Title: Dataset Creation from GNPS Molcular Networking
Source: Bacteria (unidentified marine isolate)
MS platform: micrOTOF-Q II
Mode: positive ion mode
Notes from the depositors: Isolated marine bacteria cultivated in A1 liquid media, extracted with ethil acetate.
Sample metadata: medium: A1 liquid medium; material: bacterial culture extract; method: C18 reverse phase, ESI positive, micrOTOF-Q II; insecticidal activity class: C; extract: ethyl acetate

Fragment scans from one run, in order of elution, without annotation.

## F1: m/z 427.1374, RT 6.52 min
	(109.0237,21)
	(117.0587,20)
	(128.0671,21)
	(136.0623,66)
	(259.1162,20)
	(292.0955,27)
	(367.1021,21)
	(386.1165,23)
	(425.1694,30)
	(427.1372,100)

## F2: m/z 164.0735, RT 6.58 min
	(91.0508,20)
	(95.0333,100)
	(108.0860,25)
	(115.0541,17)
	(120.0668,23)
	(121.0485,41)
	(122.0651,46)
	(134.0793,23)
	(136.0815,30)
	(147.0661,23)

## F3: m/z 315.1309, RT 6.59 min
	(123.0764,45)
	(256.1172,14)
	(281.1047,17)
	(283.1038,9)
	(286.1220,8)
	(296.1402,8)
	(297.1227,12)
	(298.1181,100)
	(299.1310,13)
	(313.1392,8)

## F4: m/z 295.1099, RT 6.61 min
	(102.0393,4)
	(103.0696,3)
	(119.0571,3)
	(130.0618,5)
	(146.0621,4)
	(151.0684,3)
	(258.1435,3)
	(259.0981,3)
	(278.0490,4)
	(295.1089,100)

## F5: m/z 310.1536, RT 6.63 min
	(120.0373,25)
	(137.0427,14)
	(249.1230,14)
	(267.1290,21)
	(271.0468,14)
	(273.2141,14)
	(281.1248,100)
	(290.2211,20)
	(292.1179,17)
	(308.2405,34)

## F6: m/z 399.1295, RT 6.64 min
	(115.0469,15)
	(120.0449,16)
	(132.0746,17)
	(144.0502,16)
	(268.1354,15)
	(336.1620,16)
	(355.1633,15)
	(356.1324,17)
	(383.9872,16)
	(399.1266,100)

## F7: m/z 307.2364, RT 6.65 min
	(107.0701,19)
	(108.0764,14)
	(120.0764,14)
	(126.0305,12)
	(272.1992,12)
	(288.1290,26)
	(289.2336,37)
	(290.1245,13)
	(290.2299,12)
	(307.2408,100)

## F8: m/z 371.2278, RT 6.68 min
	(106.0883,36)
	(119.0457,38)
	(136.0602,63)
	(275.0559,38)
	(287.0260,34)
	(291.1087,34)
	(301.2861,35)
	(302.1212,39)
	(336.2833,35)
	(369.1529,100)

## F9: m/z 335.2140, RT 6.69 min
	(136.0653,8)
	(259.1168,4)
	(273.1307,7)
	(287.1217,8)
	(295.1100,6)
	(303.1110,6)
	(304.1058,4)
	(306.1219,5)
	(333.1223,54)
	(335.2179,100)

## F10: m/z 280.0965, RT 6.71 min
	(95.0834,5)
	(99.0293,5)
	(111.0590,5)
	(120.0733,8)
	(130.0639,9)
	(141.0129,6)
	(262.0925,8)
	(263.1269,8)
	(265.0943,10)
	(280.0964,100)

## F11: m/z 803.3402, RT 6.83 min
	(283.1042,100)
	(284.1078,35)
	(285.1082,5)
	(324.1324,4)
	(325.1279,2)
	(543.2198,8)
	(544.2241,5)
	(545.1946,11)
	(546.1985,4)
	(563.2139,1)

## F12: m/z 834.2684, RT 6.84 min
	(286.0324,11)
	(316.0423,9)
	(333.0563,10)
	(357.0626,9)
	(397.0851,8)
	(574.1511,75)
	(575.1511,100)
	(576.1630,31)
	(593.1525,10)
	(616.1766,11)

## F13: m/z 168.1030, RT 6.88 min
	(94.0500,12)
	(95.0570,13)
	(107.0516,14)
	(109.0826,12)
	(115.0515,100)
	(116.0745,5)
	(121.0548,14)
	(123.0844,8)
	(139.0126,11)
	(140.0460,18)

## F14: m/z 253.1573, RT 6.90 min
	(94.0619,8)
	(96.0701,6)
	(102.0825,8)
	(104.0541,6)
	(106.0651,43)
	(107.0723,15)
	(124.0760,23)
	(134.0599,100)
	(135.0722,7)
	(152.0703,21)

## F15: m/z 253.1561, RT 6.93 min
	(96.0752,13)
	(106.0600,24)
	(108.0400,5)
	(110.0590,10)
	(124.0739,16)
	(134.0612,100)
	(135.0641,15)
	(140.0768,7)
	(152.0728,31)
	(253.1545,20)

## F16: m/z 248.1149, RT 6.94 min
	(91.0516,18)
	(103.0489,36)
	(115.0530,100)
	(116.0570,34)
	(128.0575,19)
	(129.0519,21)
	(136.0593,23)
	(142.0643,13)
	(143.0746,38)
	(248.1112,69)

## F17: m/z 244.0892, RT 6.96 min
	(92.0513,15)
	(102.0316,21)
	(103.0478,22)
	(104.0274,20)
	(105.0429,100)
	(117.0416,13)
	(130.0393,70)
	(144.0518,15)
	(145.0564,17)
	(158.0378,15)

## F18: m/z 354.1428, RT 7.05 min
	(130.0611,16)
	(267.0999,16)
	(275.1153,36)
	(279.1053,14)
	(280.1130,12)
	(281.1282,92)
	(292.1477,54)
	(293.1310,43)
	(310.1540,100)
	(311.1550,14)

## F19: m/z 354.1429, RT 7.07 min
	(130.0679,28)
	(267.1104,24)
	(275.1117,44)
	(279.1126,25)
	(281.1293,100)
	(282.1314,26)
	(292.1412,63)
	(293.1297,38)
	(310.1547,57)
	(354.1396,56)

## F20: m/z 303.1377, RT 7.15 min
	(104.0525,8)
	(120.0462,11)
	(130.0628,10)
	(256.1113,10)
	(283.1102,100)
	(284.1119,52)
	(285.1152,12)
	(286.1566,10)
	(301.1357,20)
	(303.1353,38)

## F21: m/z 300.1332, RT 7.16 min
	(103.0545,6)
	(104.0463,4)
	(130.0663,27)
	(132.0418,11)
	(167.0745,3)
	(272.1304,4)
	(282.1234,83)
	(283.1123,100)
	(284.1143,18)
	(300.1331,30)

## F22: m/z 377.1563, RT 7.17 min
	(94.0607,1)
	(216.0917,5)
	(217.0927,1)
	(313.1146,1)
	(317.1362,2)
	(345.1317,55)
	(346.1336,11)
	(347.1380,1)
	(375.1306,6)
	(377.1559,100)

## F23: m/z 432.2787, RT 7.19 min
	(90.0511,14)
	(133.0911,11)
	(136.0777,15)
	(299.0966,12)
	(300.1298,28)
	(302.0177,11)
	(334.0999,11)
	(339.1232,14)
	(415.0698,11)
	(415.2476,100)

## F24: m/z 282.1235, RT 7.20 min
	(107.0358,56)
	(114.0539,45)
	(120.0358,53)
	(129.0383,53)
	(136.0609,78)
	(140.0447,51)
	(142.0632,44)
	(254.0764,65)
	(266.1155,100)
	(267.1153,65)

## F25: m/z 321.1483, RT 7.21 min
	(99.0533,3)
	(102.0393,14)
	(103.0210,12)
	(104.0149,4)
	(114.0485,14)
	(120.0455,9)
	(303.1356,100)
	(304.1428,12)
	(305.1274,5)
	(308.9340,5)

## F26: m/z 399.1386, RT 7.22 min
	(105.0678,24)
	(261.1139,14)
	(262.0794,15)
	(276.0911,15)
	(300.1340,17)
	(366.1742,14)
	(381.1335,15)
	(383.1299,15)
	(397.1531,15)
	(399.1395,100)

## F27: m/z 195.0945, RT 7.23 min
	(91.0474,78)
	(93.0378,21)
	(98.0544,34)
	(102.0479,29)
	(104.0435,23)
	(109.9953,20)
	(115.0570,100)
	(116.0690,42)
	(130.0755,22)
	(132.0696,23)

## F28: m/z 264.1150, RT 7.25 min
	(91.0597,12)
	(95.0633,17)
	(103.0548,15)
	(104.0532,30)
	(114.0526,32)
	(115.0533,26)
	(120.0824,24)
	(121.0829,39)
	(128.0587,13)
	(262.1069,100)

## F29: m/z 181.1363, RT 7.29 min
	(107.0549,7)
	(109.0967,21)
	(114.0412,10)
	(115.0521,100)
	(121.0679,13)
	(134.0824,7)
	(135.0852,7)
	(136.1024,9)
	(140.0673,10)
	(142.0826,8)

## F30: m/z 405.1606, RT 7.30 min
	(127.0386,6)
	(270.1029,6)
	(275.1095,100)
	(276.1060,9)
	(277.1009,7)
	(384.0508,5)
	(387.1575,47)
	(388.1559,9)
	(389.1612,7)
	(403.1568,6)
